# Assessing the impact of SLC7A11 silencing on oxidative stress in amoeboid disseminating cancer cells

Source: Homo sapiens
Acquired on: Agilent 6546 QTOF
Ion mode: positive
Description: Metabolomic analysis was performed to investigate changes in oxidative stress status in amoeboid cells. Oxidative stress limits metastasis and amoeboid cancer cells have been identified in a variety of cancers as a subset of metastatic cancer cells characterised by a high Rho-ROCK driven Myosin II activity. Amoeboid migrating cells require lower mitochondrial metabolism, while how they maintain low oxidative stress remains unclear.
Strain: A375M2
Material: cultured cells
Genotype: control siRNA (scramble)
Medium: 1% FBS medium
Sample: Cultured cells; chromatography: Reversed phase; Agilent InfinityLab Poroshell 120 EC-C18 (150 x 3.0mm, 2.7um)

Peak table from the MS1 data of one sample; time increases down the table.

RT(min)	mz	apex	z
19.39	315.155	8.5e3	-
19.39	395.200	6.3e3	-
19.39	329.210	5.5e3	-
19.39	611.214	5.5e3	-
19.39	876.565	5.4e3	-
19.41	128.061	1.9e4	-
19.41	504.303	7.5e3	-
19.41	793.312	7.2e3	-
19.41	127.054	6.1e3	-
19.41	601.461	5.3e3	-
19.43	259.131	1.6e4	-
19.43	291.192	1.4e4	-
19.43	231.136	1.3e4	-
19.43	129.069	1.2e4	-
19.43	171.116	1.2e4	-
19.43	633.248	9.8e3	-
19.43	343.129	8.6e3	-
19.43	385.290	5.5e3	-
19.44	227.105	2.4e4	-
19.44	435.197	2.3e4	1
19.44	413.191	1.5e4	-
19.44	521.203	1.4e4	-
19.44	589.250	1.3e4	-
19.44	219.173	1.2e4	-
19.44	443.259	9.0e3	-
19.44	423.247	8.3e3	-
19.44	565.337	7.4e3	-
19.44	141.069	7.1e3	-
19.44	341.264	5.8e3	-
19.44	526.286	5.7e3	-
19.44	499.221	5.3e3	-
19.44	115.053	5.2e3	-
19.46	406.254	8.6e3	-
19.46	383.218	7.9e3	-
19.46	128.025	7.9e3	-
19.46	535.240	6.9e3	-
19.46	661.315	6.5e3	-
19.46	249.156	6.4e3	-
19.46	334.169	6.0e3	-
19.46	534.443	5.5e3	-
